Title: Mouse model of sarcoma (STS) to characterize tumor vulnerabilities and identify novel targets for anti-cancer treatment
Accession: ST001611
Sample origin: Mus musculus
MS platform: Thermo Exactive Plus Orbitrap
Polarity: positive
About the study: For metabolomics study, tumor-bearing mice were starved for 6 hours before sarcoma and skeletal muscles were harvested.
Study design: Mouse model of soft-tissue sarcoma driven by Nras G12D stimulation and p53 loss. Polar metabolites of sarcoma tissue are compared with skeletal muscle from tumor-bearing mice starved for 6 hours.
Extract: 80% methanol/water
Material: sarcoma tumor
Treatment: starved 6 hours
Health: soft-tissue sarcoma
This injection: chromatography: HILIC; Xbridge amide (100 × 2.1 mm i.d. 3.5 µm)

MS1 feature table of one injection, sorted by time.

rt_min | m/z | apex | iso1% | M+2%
3.03 | 415.220 | 2.3e4 | - | -
3.05 | 276.200 | 3.1e4 | - | -
3.05 | 154.063 | 2.4e4 | - | -
3.07 | 828.554 | 4.0e5 | 58 | -
3.07 | 478.294 | 3.5e5 | - | -
3.07 | 510.393 | 2.4e5 | 28 | -
3.07 | 438.322 | 1.6e5 | 28 | -
3.07 | 334.176 | 1.5e5 | 20 | -
3.07 | 195.062 | 6.2e4 | - | -
3.07 | 492.308 | 5.1e4 | - | -
3.07 | 504.343 | 5.0e4 | - | -
3.07 | 388.201 | 4.6e4 | - | -
3.07 | 211.039 | 3.3e4 | - | -
3.07 | 172.046 | 3.3e4 | - | -
3.07 | 108.044 | 3.2e4 | - | -
3.07 | 772.549 | 2.9e4 | - | -
3.07 | 282.111 | 2.7e4 | - | -
3.07 | 246.190 | 2.5e4 | - | -
3.09 | 151.062 | 1.6e5 | - | -
3.09 | 752.522 | 8.1e4 | 49 | -
3.09 | 316.321 | 7.7e4 | - | -
3.09 | 663.454 | 4.7e4 | - | -
3.09 | 436.283 | 4.6e4 | - | -
3.09 | 188.023 | 4.5e4 | - | -
3.09 | 392.288 | 4.3e4 | - | -
3.09 | 313.274 | 4.1e4 | - | -
3.09 | 102.055 | 3.9e4 | - | -
3.09 | 160.097 | 3.7e4 | - | -
3.09 | 368.154 | 3.5e4 | - | -
3.09 | 411.432 | 3.3e4 | - | -
3.09 | 570.342 | 3.1e4 | - | -
3.09 | 142.017 | 3.0e4 | - | -
3.09 | 177.066 | 2.8e4 | - | -
3.09 | 111.067 | 2.7e4 | - | -
3.09 | 725.970 | 2.7e4 | - | -
3.09 | 328.249 | 2.6e4 | - | -
3.09 | 99.092 | 2.4e4 | - | -
3.09 | 798.564 | 2.3e4 | - | -
3.09 | 213.091 | 2.3e4 | - | -
3.09 | 481.348 | 2.3e4 | - | -
3.11 | 135.003 | 1.9e5 | - | -
3.11 | 120.066 | 1.3e5 | - | -
3.11 | 150.977 | 8.2e4 | - | -
3.11 | 476.276 | 8.1e4 | 24 | -
3.11 | 183.113 | 6.9e4 | - | -
3.11 | 166.951 | 5.0e4 | - | -
3.11 | 487.427 | 3.0e4 | - | -
3.11 | 191.103 | 2.8e4 | - | -
3.13 | 175.048 | 9.8e4 | - | -
3.13 | 274.184 | 7.1e4 | - | -
3.13 | 606.450 | 5.7e4 | 50 | -
3.13 | 152.047 | 5.1e4 | - | -
3.13 | 362.987 | 5.0e4 | 40 | -
3.13 | 142.087 | 2.3e4 | - | -
3.15 | 642.437 | 2.3e5 | 44 | 10
3.15 | 245.186 | 1.7e5 | - | -
3.15 | 728.523 | 1.4e5 | 43 | -
3.15 | 878.570 | 1.2e5 | 60 | -
3.15 | 134.081 | 1.2e5 | - | -
3.15 | 452.278 | 9.1e4 | 24 | -
3.15 | 182.048 | 9.1e4 | - | -
3.15 | 580.434 | 8.1e4 | 34 | -
3.15 | 237.124 | 7.1e4 | - | -
3.15 | 483.647 | 6.8e4 | 81 | -
3.15 | 468.345 | 6.6e4 | 28 | -
3.15 | 142.035 | 5.4e4 | - | -
3.15 | 724.967 | 4.3e4 | 76 | -
3.15 | 363.238 | 3.8e4 | - | -
3.15 | 538.424 | 2.9e4 | - | -
3.15 | 154.087 | 2.6e4 | - | -
3.15 | 214.068 | 2.5e4 | - | -
3.15 | 123.048 | 2.4e4 | - | -
3.15 | 702.508 | 2.4e4 | - | -
3.15 | 219.134 | 2.4e4 | - | -
3.15 | 175.108 | 2.3e4 | - | -
3.17 | 412.306 | 2.1e5 | 23 | -
3.17 | 125.071 | 1.1e5 | - | -
3.17 | 90.055 | 7.7e4 | - | -
3.17 | 440.314 | 7.7e4 | 27 | -
3.17 | 247.043 | 6.8e4 | - | -
3.17 | 265.155 | 6.0e4 | - | -
3.17 | 402.337 | 5.7e4 | - | -
3.17 | 263.143 | 4.6e4 | - | -
3.17 | 454.327 | 3.2e4 | - | -
3.20 | 192.160 | 3.7e5 | 10 | -
3.22 | 101.071 | 2.4e5 | - | -
3.22 | 141.004 | 1.0e5 | - | -
3.22 | 207.029 | 2.5e4 | - | -
3.24 | 314.233 | 3.1e5 | 17 | -
3.24 | 295.166 | 5.1e4 | - | -
3.24 | 258.074 | 3.0e4 | - | -
3.26 | 242.100 | 2.7e5 | 9 | -
3.26 | 233.073 | 1.1e5 | 12 | 15
3.26 | 249.051 | 6.9e4 | - | -
3.26 | 215.043 | 5.6e4 | - | -
3.28 | 388.306 | 4.1e5 | 22 | 3
3.28 | 779.542 | 1.4e5 | - | -
3.28 | 113.035 | 9.3e4 | - | -
3.28 | 670.469 | 8.3e4 | 58 | 14
3.28 | 381.189 | 5.0e4 | - | -
3.28 | 168.113 | 3.1e4 | - | -
3.28 | 812.522 | 2.4e4 | 69 | -
3.28 | 89.505 | 2.2e4 | - | -
3.31 | 386.291 | 4.4e5 | 21 | -
3.31 | 340.358 | 5.8e4 | - | -
3.31 | 111.046 | 5.3e4 | - | -
3.31 | 203.063 | 3.2e4 | - | -
3.31 | 98.024 | 3.1e4 | - | -
3.33 | 89.394 | 1.0e5 | - | -
3.33 | 147.077 | 6.0e4 | - | -
3.33 | 625.410 | 4.6e4 | 48 | -
3.33 | 273.049 | 3.5e4 | - | -
3.35 | 119.035 | 5.8e4 | - | -
3.35 | 302.233 | 3.5e4 | - | -
3.39 | 384.275 | 3.0e5 | 21 | -
3.39 | 169.028 | 3.1e4 | - | -
3.39 | 839.541 | 2.3e4 | - | -
3.41 | 778.538 | 3.1e5 | - | -
3.41 | 854.569 | 2.4e5 | 58 | -
3.41 | 762.507 | 1.9e5 | 47 | -
3.41 | 89.394 | 1.8e5 | - | -
3.41 | 675.544 | 1.7e5 | 44 | 10
3.41 | 89.392 | 6.9e4 | - | -
3.41 | 312.217 | 5.2e4 | - | -
3.41 | 717.554 | 2.9e4 | - | -
3.41 | 842.510 | 2.2e4 | - | -
3.44 | 512.335 | 4.5e4 | 31 | -
3.50 | 86.060 | 1.4e5 | - | -
3.50 | 150.059 | 1.0e5 | - | -
3.50 | 437.411 | 7.9e4 | 28 | -
3.50 | 838.537 | 4.1e4 | - | -
3.50 | 132.066 | 3.2e4 | - | -
3.50 | 235.111 | 2.2e4 | - | -
3.50 | 345.145 | 2.2e4 | - | -
3.52 | 89.394 | 2.5e5 | - | -
3.52 | 161.092 | 1.8e5 | 6 | -
3.52 | 144.066 | 1.5e5 | 8 | -
3.52 | 89.506 | 9.9e4 | - | -
3.52 | 826.536 | 5.9e4 | 61 | -
3.52 | 239.106 | 5.4e4 | - | -
3.52 | 98.975 | 5.0e4 | - | -
3.52 | 880.585 | 4.8e4 | 56 | -
3.52 | 134.027 | 4.1e4 | - | -
3.52 | 77.950 | 3.5e4 | - | -
3.52 | 248.168 | 3.4e4 | - | -
3.52 | 81.045 | 3.2e4 | - | -
3.52 | 140.002 | 2.9e4 | - | -
3.52 | 382.259 | 2.3e4 | - | -
3.54 | 231.171 | 3.7e5 | 11 | -
3.54 | 159.113 | 2.6e5 | - | -
3.54 | 92.283 | 8.5e4 | - | -
3.54 | 210.061 | 3.4e4 | - | -
3.54 | 367.173 | 2.8e4 | - | -
3.54 | 244.166 | 2.7e4 | - | -
3.54 | 99.055 | 2.6e4 | - | -
3.54 | 158.013 | 2.2e4 | - | -
3.56 | 165.051 | 2.9e4 | - | -
3.58 | 142.035 | 5.7e4 | - | -
3.58 | 220.114 | 5.0e4 | - | -
3.58 | 214.038 | 3.8e4 | - | -
3.58 | 442.417 | 2.6e4 | - | -
3.60 | 127.016 | 3.4e4 | - | -
3.60 | 306.112 | 2.9e4 | - | -
3.60 | 139.044 | 2.7e4 | - | -
3.62 | 92.285 | 3.6e5 | - | -
3.62 | 360.275 | 3.5e5 | 22 | -
3.62 | 98.984 | 3.0e5 | - | -
3.62 | 242.100 | 2.7e5 | 12 | -
3.62 | 155.011 | 2.6e5 | - | -
3.62 | 202.108 | 1.7e5 | - | -
3.62 | 92.396 | 1.6e5 | - | -
3.62 | 201.053 | 1.5e5 | - | -
3.62 | 100.076 | 1.4e5 | - | -
3.62 | 92.283 | 1.1e5 | - | -
3.62 | 852.551 | 8.9e4 | 60 | -
3.62 | 184.097 | 8.8e4 | - | -
3.62 | 114.055 | 7.2e4 | - | -
3.62 | 608.466 | 6.2e4 | - | -
3.62 | 678.507 | 4.8e4 | 42 | -
3.62 | 172.097 | 4.3e4 | - | -
3.62 | 742.538 | 4.3e4 | 49 | -
3.62 | 340.103 | 3.3e4 | - | -
3.62 | 92.508 | 2.9e4 | - | -
3.62 | 87.613 | 2.8e4 | - | -
3.62 | 181.064 | 2.5e4 | - | -
3.64 | 253.119 | 4.6e5 | 13 | -
3.64 | 223.108 | 2.9e5 | 11 | -
3.64 | 330.060 | 2.6e5 | 13 | -
3.64 | 121.040 | 2.1e5 | - | -
3.64 | 120.081 | 1.6e5 | - | -
3.64 | 219.098 | 1.4e5 | - | -
3.64 | 267.134 | 1.1e5 | 15 | -
3.64 | 690.563 | 9.9e4 | - | -
3.64 | 217.155 | 9.2e4 | - | -
3.64 | 213.016 | 8.8e4 | - | -
3.64 | 226.144 | 6.4e4 | - | -
3.64 | 162.076 | 6.3e4 | - | -
3.64 | 302.208 | 5.6e4 | - | -
3.64 | 164.995 | 5.6e4 | - | -
3.64 | 249.127 | 5.4e4 | 29 | -
3.64 | 217.119 | 5.0e4 | - | -
3.64 | 140.048 | 4.8e4 | - | -
3.64 | 93.045 | 4.8e4 | - | -
3.64 | 84.061 | 4.8e4 | - | -
3.64 | 281.150 | 4.6e4 | - | -
3.64 | 249.029 | 4.5e4 | - | -
3.64 | 153.999 | 4.5e4 | - | -
3.64 | 113.000 | 4.4e4 | - | -
3.64 | 81.170 | 4.2e4 | - | -
3.64 | 262.038 | 4.2e4 | - | -
3.64 | 148.061 | 4.1e4 | - | -
3.64 | 227.103 | 3.5e4 | - | -
3.64 | 274.092 | 3.4e4 | - | -
3.64 | 231.080 | 3.3e4 | - | -
3.64 | 106.050 | 3.1e4 | - | -
3.64 | 95.060 | 2.9e4 | - | -
3.64 | 158.081 | 2.9e4 | - | -
3.64 | 289.049 | 2.8e4 | - | -
3.64 | 292.103 | 2.8e4 | - | -
3.64 | 206.103 | 2.6e4 | - | -
3.64 | 342.239 | 2.4e4 | - | -
3.64 | 146.081 | 2.4e4 | - | -
3.64 | 187.037 | 2.3e4 | - | -
3.67 | 130.050 | 3.9e5 | 7 | -
3.67 | 192.050 | 1.5e5 | - | -
3.67 | 280.129 | 1.5e5 | 14 | -
3.67 | 294.145 | 6.6e4 | - | -
3.67 | 497.134 | 6.2e4 | 24 | -
3.67 | 221.096 | 4.5e4 | - | -
3.67 | 225.091 | 4.4e4 | - | -
3.67 | 174.040 | 4.3e4 | - | -
3.67 | 292.035 | 4.0e4 | - | -
3.67 | 830.634 | 4.0e4 | 51 | -
3.67 | 166.087 | 4.0e4 | - | -
3.67 | 137.027 | 3.3e4 | - | -
3.67 | 868.525 | 3.2e4 | 51 | -
3.67 | 292.130 | 3.1e4 | - | -
3.67 | 194.048 | 2.9e4 | - | -
3.67 | 199.037 | 2.8e4 | - | -
3.67 | 319.140 | 2.7e4 | - | -
3.67 | 184.061 | 2.4e4 | - | -
3.67 | 119.016 | 2.4e4 | - | -
3.67 | 177.087 | 2.3e4 | - | -
3.69 | 84.044 | 9.9e4 | - | -
3.69 | 251.106 | 3.8e4 | - | -
3.69 | 215.139 | 2.8e4 | - | -
3.71 | 358.259 | 2.1e5 | 25 | -
3.71 | 89.618 | 8.4e4 | - | -
3.71 | 86.839 | 5.2e4 | - | -
3.71 | 177.040 | 4.8e4 | - | -
3.71 | 153.041 | 4.0e4 | - | -
3.71 | 351.056 | 4.0e4 | - | -
3.71 | 290.171 | 3.6e4 | - | -
3.71 | 172.061 | 2.6e4 | - | -
3.71 | 691.566 | 2.6e4 | - | -
3.71 | 609.469 | 2.5e4 | - | -
3.71 | 129.066 | 2.2e4 | - | -
3.73 | 704.523 | 2.8e5 | 41 | -
3.73 | 689.560 | 2.4e5 | - | -
3.73 | 84.172 | 4.0e4 | - | -
3.73 | 463.426 | 3.8e4 | - | -
3.73 | 202.155 | 2.7e4 | - | -
3.73 | 95.013 | 2.6e4 | - | -
3.75 | 384.290 | 1.1e5 | 31 | -
3.75 | 339.232 | 5.7e4 | - | -
3.75 | 89.730 | 5.0e4 | - | -
3.75 | 86.726 | 3.5e4 | - | -
3.77 | 203.139 | 3.9e5 | 9 | -
3.77 | 738.507 | 4.5e4 | - | -
3.77 | 97.040 | 4.1e4 | - | -
3.79 | 89.618 | 1.7e5 | - | -
3.79 | 856.584 | 1.3e5 | 58 | -
3.79 | 189.087 | 1.2e5 | - | -
3.79 | 144.982 | 9.7e4 | - | -
3.79 | 227.070 | 8.6e4 | - | -
3.79 | 146.981 | 5.5e4 | - | -
3.79 | 283.129 | 5.2e4 | - | -
3.79 | 78.286 | 4.8e4 | - | -
3.79 | 306.049 | 3.5e4 | - | -
3.79 | 359.104 | 3.3e4 | - | -
3.79 | 405.775 | 2.2e4 | - | -
3.79 | 780.478 | 2.2e4 | - | -
3.81 | 86.096 | 4.4e5 | - | -
3.81 | 112.896 | 9.6e4 | - | -
3.81 | 237.124 | 5.5e4 | - | -
3.81 | 237.137 | 5.2e4 | - | -
3.81 | 246.145 | 4.6e4 | - | -
3.81 | 413.266 | 4.3e4 | - | -
3.81 | 263.139 | 4.3e4 | - | -
3.81 | 96.922 | 4.1e4 | - | -
3.81 | 133.061 | 3.0e4 | - | -
3.81 | 193.088 | 2.7e4 | - | -
3.81 | 215.126 | 2.2e4 | - | -
3.83 | 138.043 | 3.1e5 | - | -
3.83 | 792.554 | 3.0e5 | 50 | -
3.83 | 78.174 | 2.7e5 | - | -
3.83 | 86.728 | 1.6e5 | - | -
3.83 | 137.039 | 1.3e5 | - | -
3.83 | 719.571 | 1.1e5 | 39 | 18
3.83 | 81.170 | 1.1e5 | - | -
3.83 | 154.061 | 1.0e5 | - | -
3.83 | 302.197 | 7.5e4 | 22 | -
3.83 | 78.173 | 7.1e4 | - | -
3.83 | 540.029 | 4.8e4 | - | -
3.83 | 81.282 | 4.1e4 | - | -
3.83 | 113.071 | 3.3e4 | - | -
3.83 | 87.063 | 3.2e4 | - | -
3.83 | 210.115 | 3.2e4 | - | -
3.83 | 746.512 | 2.8e4 | - | -
3.83 | 556.398 | 2.7e4 | - | -
3.83 | 175.108 | 2.7e4 | - | -
3.83 | 739.511 | 2.4e4 | - | -
3.83 | 84.081 | 2.3e4 | - | -
3.85 | 219.134 | 4.0e5 | 10 | -
3.85 | 74.097 | 1.9e5 | - | -
3.85 | 819.572 | 9.7e4 | - | -
3.85 | 86.951 | 7.7e4 | - | -
3.85 | 216.196 | 5.0e4 | - | -
3.85 | 151.062 | 4.8e4 | - | -
3.85 | 405.524 | 4.3e4 | - | -
3.85 | 794.511 | 3.2e4 | - | -
3.85 | 262.092 | 2.9e4 | - | -
3.85 | 84.284 | 2.5e4 | - | -
3.85 | 806.631 | 2.5e4 | - | -
3.85 | 115.050 | 2.2e4 | - | -
3.87 | 286.202 | 2.3e5 | 14 | -
3.87 | 193.131 | 1.9e5 | - | -
3.87 | 192.160 | 1.5e5 | 13 | -
3.87 | 286.104 | 6.3e4 | - | -
3.87 | 128.107 | 4.1e4 | - | -
3.87 | 185.115 | 2.9e4 | - | -
3.87 | 757.628 | 2.2e4 | - | -
3.89 | 111.055 | 2.4e5 | - | -
3.89 | 154.098 | 5.7e4 | - | -
3.89 | 540.364 | 4.2e4 | 65 | -
3.89 | 212.103 | 4.0e4 | - | -
3.89 | 405.274 | 4.0e4 | - | -
3.89 | 814.575 | 3.6e4 | 67 | -
3.89 | 97.028 | 2.8e4 | - | -
3.89 | 284.186 | 2.5e4 | - | -
3.89 | 356.244 | 2.5e4 | - | -
3.89 | 715.511 | 2.3e4 | - | -
3.89 | 94.040 | 2.3e4 | - | -
3.92 | 119.035 | 8.1e4 | - | -
3.92 | 137.065 | 4.9e4 | - | -
3.92 | 137.030 | 2.8e4 | - | -
3.94 | 159.028 | 2.2e5 | - | -
3.94 | 772.528 | 1.1e5 | 46 | -
3.94 | 725.558 | 7.3e4 | 55 | -
3.94 | 669.335 | 2.9e4 | - | -
3.94 | 206.049 | 2.6e4 | - | -
3.94 | 92.509 | 2.4e4 | - | -
3.96 | 78.174 | 4.2e5 | - | -
3.96 | 84.061 | 4.1e5 | - | -
3.96 | 818.569 | 2.0e5 | - | -
3.96 | 273.085 | 1.7e5 | 13 | -
3.96 | 86.951 | 1.6e5 | - | -
3.96 | 84.172 | 1.4e5 | - | -
3.96 | 78.286 | 1.3e5 | - | -
3.96 | 288.290 | 1.1e5 | 19 | -
3.96 | 182.104 | 4.3e4 | - | -
3.96 | 714.508 | 3.6e4 | - | -
3.96 | 316.322 | 3.2e4 | - | -
3.96 | 84.284 | 2.7e4 | - | -
3.96 | 462.147 | 2.5e4 | 30 | -
3.96 | 295.067 | 2.3e4 | - | -
3.96 | 788.558 | 2.3e4 | - | -
3.96 | 175.893 | 2.3e4 | - | -
3.96 | 583.387 | 2.2e4 | - | -
3.98 | 184.108 | 2.4e4 | - | -
4.00 | 110.035 | 5.8e4 | - | -
4.00 | 117.066 | 2.5e4 | - | -
4.02 | 74.097 | 1.7e5 | - | -
4.02 | 125.000 | 1.3e5 | - | -
4.02 | 156.042 | 4.9e4 | - | -
4.02 | 419.775 | 2.9e4 | - | -
4.02 | 137.098 | 2.6e4 | - | -
4.02 | 84.062 | 2.4e4 | - | -
4.04 | 79.021 | 1.2e5 | - | -
4.04 | 137.056 | 4.4e4 | - | -
4.04 | 404.306 | 3.6e4 | - | -
4.04 | 175.002 | 3.3e4 | - | -
4.04 | 189.124 | 2.6e4 | - | -
4.04 | 163.133 | 2.4e4 | - | -
4.06 | 250.105 | 2.0e5 | 14 | -
4.06 | 104.992 | 9.2e4 | - | -
4.06 | 274.274 | 6.4e4 | - | -
4.06 | 209.105 | 6.0e4 | - | -
4.06 | 251.126 | 4.3e4 | - | -
4.06 | 186.996 | 3.5e4 | - | -
4.06 | 202.970 | 2.9e4 | - | -
4.06 | 80.948 | 2.7e4 | - | -
4.06 | 218.943 | 2.5e4 | - | -
4.08 | 245.077 | 5.1e4 | - | -
4.08 | 138.055 | 4.2e4 | - | -
4.08 | 817.592 | 2.8e4 | - | -
4.10 | 113.035 | 4.1e5 | 5 | -
4.10 | 729.591 | 2.3e5 | - | -
4.10 | 768.554 | 1.5e5 | - | -
4.10 | 298.274 | 1.4e5 | 23 | -
